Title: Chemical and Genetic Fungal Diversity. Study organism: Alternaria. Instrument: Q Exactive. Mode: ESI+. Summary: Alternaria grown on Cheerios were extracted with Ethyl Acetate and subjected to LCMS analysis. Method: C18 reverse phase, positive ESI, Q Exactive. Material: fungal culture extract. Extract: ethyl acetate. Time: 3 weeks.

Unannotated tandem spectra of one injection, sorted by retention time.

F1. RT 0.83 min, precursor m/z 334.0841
158.9737:93 176.9841:59 252.0306:68 269.9455:125 270.0417:692 271.0460:49 287.9566:36 288.0522:799 289.0555:71 293.0576:999 294.0613:87 310.9702:34 311.0681:270 334.0875:66

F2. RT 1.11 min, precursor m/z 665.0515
112.1113:35 342.9800:38 343.0213:999 344.0251:225 345.0186:799 346.0212:32 383.1393:51 384.1432:106 439.2033:93 440.2039:190 495.2667:112 496.2692:227 536.1132:51 552.3318:97 608.3935:83

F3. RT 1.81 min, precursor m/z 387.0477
113.0593:13 136.0611:8 146.0598:21 196.0430:8 201.0206:10 203.0578:7 215.0222:8 219.0313:8 226.0515:7 243.0084:65 244.0163:37 255.0082:165 256.0161:127 277.0542:6 278.0487:52 287.1006:10 323.0011:151 335.0017:129 336.9659:8 347.1144:11 353.0120:29 387.0474:999

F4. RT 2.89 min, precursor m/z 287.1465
113.0595:420 139.0387:31 151.0724:191 163.0723:999 164.0764:32 165.0880:60 181.0829:283 195.0984:146 225.1090:162

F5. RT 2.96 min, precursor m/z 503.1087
163.0475:251 219.0373:128 220.0449:121 221.0522:30 259.0685:243 277.0789:999 278.0820:70 287.0631:44 305.0737:571 306.0769:51 503.1084:190

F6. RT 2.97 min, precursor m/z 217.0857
105.0698:119 115.0540:176 117.0697:472 121.0646:95 128.0618:193 129.0698:293 143.0854:491 145.0646:84 145.1010:150 153.0696:154 155.0853:131 157.0646:418 161.0958:173 171.0802:967 172.0843:84 173.0956:115 175.0750:160 176.9715:90 189.0544:352 189.0907:414 199.0750:438 217.0837:999

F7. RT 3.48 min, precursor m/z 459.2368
79.0542:808 81.0699:655 93.0699:769 95.0854:845 105.0698:568 107.0855:594 119.0854:767 131.0854:902 133.1010:586 143.0853:635 145.1010:887 157.1010:999 159.1166:610 169.1010:709 171.1165:690 181.1008:617 183.1166:827 185.1323:623 195.1166:731 197.1322:655 209.1321:650 399.0679:682

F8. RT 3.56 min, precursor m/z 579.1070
107.0101:265 189.0520:296 202.0474:330 231.0866:732 232.0936:273 233.0530:461 235.0397:519 268.1007:364 270.0734:330 290.0824:262 302.0452:761 303.0555:306 313.0786:749 317.0679:784 327.0932:301 369.1063:344 469.1209:641 476.1786:279 515.1091:999 516.1159:778 537.0790:640 538.0805:261

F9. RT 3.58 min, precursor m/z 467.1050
167.0701:31 193.0493:102 202.1801:28 216.0394:27 237.0862:38 247.1296:31 257.0655:45 258.0729:29 311.0646:29 327.0952:28 337.1181:21 340.1179:40 349.1198:22 351.1407:44 421.1829:23 425.0835:144 426.0868:55 434.1862:48 437.0727:113 449.0678:341 450.0710:54 467.1055:999

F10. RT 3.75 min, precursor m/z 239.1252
153.0908:49 163.0723:999 177.0880:103 180.1017:32 181.0856:33 198.1122:534 199.1155:31 209.1142:63

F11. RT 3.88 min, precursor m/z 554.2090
134.0962:22 138.0524:16 156.0779:8 174.0161:9 192.0264:122 202.0837:5 218.0659:6 240.0830:5 262.0701:5 291.1093:6 293.0902:7 311.1206:18 312.1275:10 335.0994:94 336.1024:8 353.1099:59 403.1829:28 422.1660:6 450.1626:100 451.1667:13 554.2092:999

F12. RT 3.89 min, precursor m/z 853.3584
293.1353:174 423.2001:33 431.1663:482 432.1702:76 445.1820:999 446.1855:151 463.1926:71 486.2088:100

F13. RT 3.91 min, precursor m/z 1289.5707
293.1350:138 445.1816:999 446.1850:101 463.1921:67 486.2082:107 867.3731:50

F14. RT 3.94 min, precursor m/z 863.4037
123.0801:48 153.0543:614 183.1374:83 195.1379:33 247.1323:120 261.1119:79 275.1269:65 293.1741:53 335.1844:519 336.1876:73 395.2052:43 397.0878:32 423.2003:999 424.2037:136 425.0837:57 441.0780:288 441.1509:644 441.2102:113 442.0822:46 442.1542:93 443.1665:225 444.1703:34

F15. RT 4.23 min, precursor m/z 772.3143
105.0333:33 134.0962:999 135.0995:75 153.0543:35 248.0860:35 249.0541:143 259.0911:40 267.0643:64 291.1031:127 323.1384:190 476.1483:189 477.1506:35 492.1190:69 494.1588:98 509.1988:46 561.2223:828 561.7234:496 562.2253:118

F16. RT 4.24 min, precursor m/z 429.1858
81.0698:10 95.0856:9 132.0444:19 153.0541:9 161.1324:9 170.1179:10 175.0363:31 178.0498:20 192.0652:11 206.0807:18 214.1069:27 220.0606:12 234.0757:58 262.0706:37 277.1405:280 278.1437:27 341.1703:11 367.1691:66 371.1819:21 411.2911:9 412.2855:20 429.1874:999

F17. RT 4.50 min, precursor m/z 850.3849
134.0962:35 202.0472:166 345.1201:157 363.1308:111 460.1834:999 461.1869:149

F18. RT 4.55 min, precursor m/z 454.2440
95.0854:41 99.0439:60 175.1479:55 413.1926:999 414.1960:151 436.2319:153 454.2435:45

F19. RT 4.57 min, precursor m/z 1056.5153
120.0805:999 121.0839:31 219.1487:440 247.1435:345 265.1541:843 266.1574:48 267.1486:117 295.1432:82 394.2114:112 412.2220:62 511.2904:469 512.2936:56

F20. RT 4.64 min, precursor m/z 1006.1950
155.0448:177 231.0140:182 248.0786:31 265.0814:999 266.0845:64 495.0880:127

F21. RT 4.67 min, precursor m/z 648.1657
115.0210:37 132.0442:231 143.0159:137 178.0495:66 275.0808:48 281.0407:48 297.0360:42 302.0680:68 303.0757:999 304.0807:137 315.0758:34 325.0308:55 326.0358:40 353.0256:33 417.0892:69 445.0841:100 463.0951:31 523.1160:600 524.1194:94 630.0911:61

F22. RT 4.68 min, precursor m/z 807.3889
395.2096:40 413.1927:618 414.1959:93 417.1871:999 418.1904:147 454.2191:55 458.2137:96

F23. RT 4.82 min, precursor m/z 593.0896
215.0334:369 231.0284:578 232.0319:236 233.0461:130 243.0284:325 244.0336:138 245.0442:430 247.0599:141 254.1021:271 259.0596:999 261.0390:175 273.0391:232 275.0547:160 289.0341:133 303.0487:170 442.0661:167 458.0609:171 469.0530:143 485.0872:180 497.0498:146 529.0758:305 593.0884:130

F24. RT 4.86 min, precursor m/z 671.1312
132.0441:160 151.0363:463 160.0390:127 178.0496:218 185.0240:896 231.0297:135 287.0545:193 291.0761:228 293.1326:420 294.1354:315 319.0707:999 320.0766:268 337.1589:225 338.1616:210 367.0741:173 503.0871:173 551.0905:465 608.3052:362 611.1105:930 612.1132:177 640.3292:258 671.1324:667

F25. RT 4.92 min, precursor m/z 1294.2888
231.0281:70 243.0280:91 244.0357:96 245.0436:166 247.0593:74 259.0593:999 260.0625:70 271.0229:71 273.0385:76 275.0542:243 285.0383:278 287.0541:280 288.0605:113 289.0690:118 303.0488:862 317.0642:154 345.0591:479 497.0486:86 529.0750:114 557.0692:83 571.0851:126 589.0955:108

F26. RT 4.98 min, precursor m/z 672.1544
203.0336:40 215.0334:85 231.0283:703 232.0316:46 241.0489:73 243.0283:192 247.0594:39 259.0596:86 261.0388:40 269.0439:150 275.0545:148 287.0544:999 288.0577:90 289.0701:40 291.0493:227 303.0490:240 305.0646:68 317.0648:53

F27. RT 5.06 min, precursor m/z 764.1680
132.0442:373 150.0548:151 153.0543:335 160.0390:123 176.0340:84 178.0497:483 186.0183:86 229.0603:85 292.0834:152 293.0911:267 303.0755:115 319.0707:189 320.0782:446 321.0861:999 322.0895:109 339.0969:176 375.2158:371 376.2189:98 381.1071:299 388.0613:94 389.1530:75 424.0814:133

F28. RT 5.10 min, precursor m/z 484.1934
443.1665:999 444.1697:150 461.1771:42 484.1934:142

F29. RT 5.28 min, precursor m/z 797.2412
193.0494:41 339.1120:64 361.0939:291 362.0970:34 380.1384:54 402.1203:999 403.1237:152 417.2237:43 418.1154:52 418.2077:43 420.1314:57

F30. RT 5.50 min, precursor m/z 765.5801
134.0963:196 135.0997:88 223.1301:132 224.1333:50 234.0780:31 249.0654:353 250.0687:338 251.0717:103 335.2184:46 336.2221:33 382.1541:537 383.1576:999 383.2338:165 384.1605:572 384.2390:145 385.1638:35 747.5720:33 765.5820:310

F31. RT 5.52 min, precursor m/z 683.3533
337.1586:999 338.1613:88 369.1846:214 683.3531:197

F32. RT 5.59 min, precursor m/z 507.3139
130.0650:41 141.0541:32 152.0316:43 193.0582:266 194.0421:26 194.0614:25 198.1273:39 211.0685:814 212.0721:28 264.1313:181 278.1469:176 279.1503:32 292.1264:50 293.1098:28 300.1696:28 309.1526:49 310.1366:812 311.1397:59 488.3274:33 489.3307:50 490.3381:35 507.3210:999

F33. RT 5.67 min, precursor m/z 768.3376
132.0806:39 134.0962:117 249.0653:275 331.1297:81 380.1387:32 381.1418:45 382.1539:999 383.1572:163 387.1919:35

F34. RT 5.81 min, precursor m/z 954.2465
134.0962:150 234.0782:37 249.0653:413 250.0694:38 382.1539:999 383.1571:113 441.0957:77 453.0594:49 485.0856:176 513.0805:107 541.0757:352 542.0788:50 555.0909:32

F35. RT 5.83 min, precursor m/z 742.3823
153.0543:818 154.0576:36 191.1791:207 249.0653:77 343.2258:63 360.2502:58 361.2363:999 362.2393:141 382.1540:265 383.1571:43

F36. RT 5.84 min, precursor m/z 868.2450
427.0777:37 455.0726:999 456.0762:125 473.0833:46 487.0987:164 496.0996:76

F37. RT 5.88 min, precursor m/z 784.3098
105.0333:999 106.0367:36 238.1222:973 239.1256:98 249.0653:58 266.1171:868 267.1205:90 382.1541:132

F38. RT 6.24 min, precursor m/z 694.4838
110.0211:26 221.1507:266 222.1540:18 279.1922:27 291.2287:24 305.2079:67 348.2500:40 349.1977:86 350.2655:479 351.2687:58 367.2079:310 368.2115:36 368.2762:33 438.2815:205 439.2852:30 496.3233:74 635.4465:16 694.4835:999

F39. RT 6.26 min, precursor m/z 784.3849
135.0650:38 178.0709:44 184.0730:183 197.0554:41 220.1179:62 265.1153:106 267.1096:61 296.1578:40 309.1200:37 310.1272:40 311.1359:409 312.1391:41 422.2045:190 423.2089:44 464.2143:113 523.2520:63 535.2518:202 536.2513:82 552.2535:51 566.2678:42 716.3227:35 784.3860:999

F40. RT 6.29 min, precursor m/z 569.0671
338.0388:999 339.0421:80 569.0673:793

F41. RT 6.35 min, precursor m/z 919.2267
105.0333:456 156.0781:57 170.0209:46 203.0309:80 238.1221:498 239.1255:43 260.1042:100 266.1170:138 287.0634:58 288.0988:999 289.1024:96 393.1047:45 407.1355:227 408.1403:30 425.1460:561 426.1495:83 493.1722:68 549.1622:33 689.2185:102 853.2648:48 919.2261:278

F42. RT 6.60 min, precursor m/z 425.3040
55.0545:205 57.0701:244 67.0543:219 69.0699:999 81.0698:462 83.0854:502 93.0698:210 95.0854:446 97.1011:337 99.0439:273 105.0697:185 107.0853:245 109.1010:243 111.1167:292 121.1010:222 135.1166:184 145.1010:182 221.1322:203 263.1432:226 384.1600:300 407.2942:320 425.3086:595

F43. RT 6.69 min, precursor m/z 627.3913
333.1725:484 334.1760:49 351.1832:999 352.1866:107 369.1938:183 374.1992:405 375.2025:48 392.2100:33 627.3912:416

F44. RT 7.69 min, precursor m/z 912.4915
270.0420:103 410.1396:231 412.1562:874 413.1601:150 430.1667:312 440.1884:136 453.1832:110 465.1306:156 483.2061:153 484.2134:999 485.2185:217 501.2163:415 502.2237:668 525.2398:390 607.2449:114 609.2973:107 697.3111:267 769.3845:172 841.4413:662 842.4443:206 869.4732:220 912.4911:785

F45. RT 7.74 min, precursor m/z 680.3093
147.1165:67 270.0415:89 288.0524:83 336.0760:102 341.0906:64 364.0710:126 412.1558:361 421.1409:112 438.1435:245 440.1884:123 442.2036:104 447.1192:86 448.1286:91 465.1308:999 466.1341:142 483.2058:86 485.2218:88 609.2599:940 610.2632:193 637.2915:258 638.2934:73 680.3081:467

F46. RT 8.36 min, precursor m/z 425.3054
55.0545:97 57.0701:184 69.0699:999 81.0698:265 83.0854:436 93.0697:93 95.0854:180 97.1010:98 107.0854:148 109.1010:136 121.1010:111 123.1165:113 125.1324:92 133.1008:100 135.1166:95 189.0907:111 244.1453:91 283.1689:114 384.1603:204 407.2932:193 408.2989:117 425.3005:822

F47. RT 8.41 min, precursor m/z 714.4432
320.1360:999 321.1393:105 389.2064:490 390.2103:92 418.2089:80 616.3695:50 684.4322:168 685.4348:50

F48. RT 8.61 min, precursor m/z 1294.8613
156.1379:71 159.1124:47 184.1328:216 187.1073:67 199.1437:51 253.1540:389 271.1647:185 300.1909:87 324.2272:101 342.2375:50 352.2220:589 353.2253:57 370.2325:528 371.2355:52 385.2434:55 483.3164:726 484.3192:90 568.3686:999 569.3717:151 681.4514:376 682.4542:72 794.5345:132

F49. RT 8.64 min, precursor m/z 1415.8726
462.2676:12 463.2883:18 490.3028:15 548.3412:16 658.3876:27 760.4537:39 774.4698:32 862.5224:29 887.5538:27 932.5775:10 958.5903:10 1015.6135:20 1043.6322:9 1186.7019:16 1211.7366:26 1212.7346:8 1295.7909:7 1313.8049:111 1314.8071:35 1397.8625:15 1398.8586:8 1415.8682:999

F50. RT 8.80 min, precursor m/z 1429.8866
462.2679:13 477.3031:18 504.3147:14 562.3553:19 658.3874:25 760.4534:36 788.4852:30 862.5221:28 901.5707:25 946.5888:10 972.6068:8 1029.6285:18 1057.6493:11 1200.7209:16 1225.7515:26 1226.7427:8 1309.8090:9 1327.8206:112 1328.8251:35 1399.8795:8 1411.8715:15 1429.8837:999

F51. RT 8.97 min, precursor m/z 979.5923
203.0523:16 259.0782:16 306.2782:69 347.0935:26 365.1040:52 421.1301:26 537.3021:336 538.3057:51 575.5016:16 699.3530:447 700.3563:83 817.5399:50 818.5433:14 979.5927:999

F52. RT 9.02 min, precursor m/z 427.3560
57.0701:159 69.0698:999 81.0698:242 83.0854:347 95.0854:260 97.0647:210 107.0853:157 109.0646:205 109.1009:175 119.0853:119 121.1009:113 123.1166:123 133.1009:125 135.1166:109 145.1009:107 161.0960:111 161.1320:164 214.1070:127 381.3142:856 382.1544:112 382.3177:195 427.3614:672

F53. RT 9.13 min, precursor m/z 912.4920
408.1243:104 410.1401:239 412.1561:918 412.2805:132 413.1602:118 430.1668:296 440.1879:159 465.1311:145 483.2065:144 484.2135:999 485.2187:181 501.2166:389 502.2237:673 525.2401:250 607.2446:121 609.2965:112 697.3120:184 769.3843:155 841.4412:559 842.4446:187 869.4743:201 912.4919:685

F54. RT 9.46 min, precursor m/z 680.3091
147.1165:69 270.0416:77 288.0526:67 336.0766:76 364.0708:122 391.0547:73 412.1559:336 421.1411:134 438.1434:243 440.1874:116 442.2029:91 447.1174:84 448.1262:91 453.1820:86 465.1307:937 466.1342:127 483.2065:88 485.2215:95 609.2600:999 610.2637:214 637.2919:278 680.3127:487

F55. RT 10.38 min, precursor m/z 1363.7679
236.0888:36 410.1394:35 412.1561:167 430.1664:68 465.1303:39 483.2051:33 484.2135:204 501.2167:68 502.2240:143 525.2404:113 607.2435:35 679.3016:34 697.3115:86 769.3831:100 823.4313:40 841.4413:162 842.4447:37 869.4737:67 912.4920:181 913.4950:37 935.4833:56 1363.7656:999

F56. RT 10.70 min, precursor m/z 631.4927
57.0702:56 81.0697:42 95.0854:49 319.2236:105 362.1867:165 375.2496:99 418.2503:408 419.2531:43 474.3124:999 475.3163:172 530.3752:426 531.3778:104 586.4373:430 587.4429:145 603.3900:56 631.4894:551

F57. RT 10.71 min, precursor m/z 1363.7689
236.0891:85 412.1561:398 413.1602:90 430.1671:121 465.1320:73 484.2135:423 485.2165:152 501.2176:103 502.2237:324 503.2285:85 525.2402:213 697.3115:148 698.3151:76 769.3838:149 770.3872:100 841.4415:229 842.4429:155 869.4742:92 912.4902:254 913.4943:159 935.4789:115 1363.7648:999

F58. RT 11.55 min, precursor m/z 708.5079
57.0701:109 69.0699:42 81.0697:43 309.2780:303 310.2811:81 327.0771:44 383.1399:188 384.1450:56 439.2022:491 440.2062:130 495.2649:999 496.2683:374 497.2689:73 551.3278:549 552.3306:187 553.3328:46 607.3900:468 608.3928:192 609.3952:44 663.4523:458 664.4556:210 665.4537:51

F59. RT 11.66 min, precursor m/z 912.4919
410.1403:190 412.1560:855 413.1603:122 430.1664:358 440.1877:147 453.1830:153 465.1315:164 483.2060:169 484.2134:999 485.2189:198 501.2163:517 502.2236:719 503.2285:105 525.2401:571 526.2431:108 607.2448:121 697.3116:278 769.3841:205 841.4410:667 842.4440:241 869.4735:253 912.4919:759

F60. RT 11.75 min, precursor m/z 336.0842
67.0542:33 81.0696:30 95.0854:35 187.9848:67 196.1112:31 211.0007:118 215.9799:70 229.9590:999 230.9615:36 233.9904:143 238.9957:428 257.0056:179 280.0213:145 290.0529:65 295.0581:267 313.0687:587 314.0717:74 336.0844:733

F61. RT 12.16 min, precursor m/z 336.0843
169.9743:52 187.9848:85 206.8906:55 211.0009:92 229.9589:999 230.9620:53 232.8701:97 233.9902:127 238.9952:301 257.0056:110 271.8685:83 272.8651:134 280.0220:91 289.8781:73 290.0524:63 290.8752:154 295.0580:346 295.8808:77 313.0686:540 313.8919:71 314.0699:89 336.0844:558

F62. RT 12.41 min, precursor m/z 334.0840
158.9735:88 176.9841:41 252.0302:66 270.0417:619 271.0446:46 288.0522:648 289.0554:41 293.0576:999 294.0614:86 311.0681:257 334.0840:252
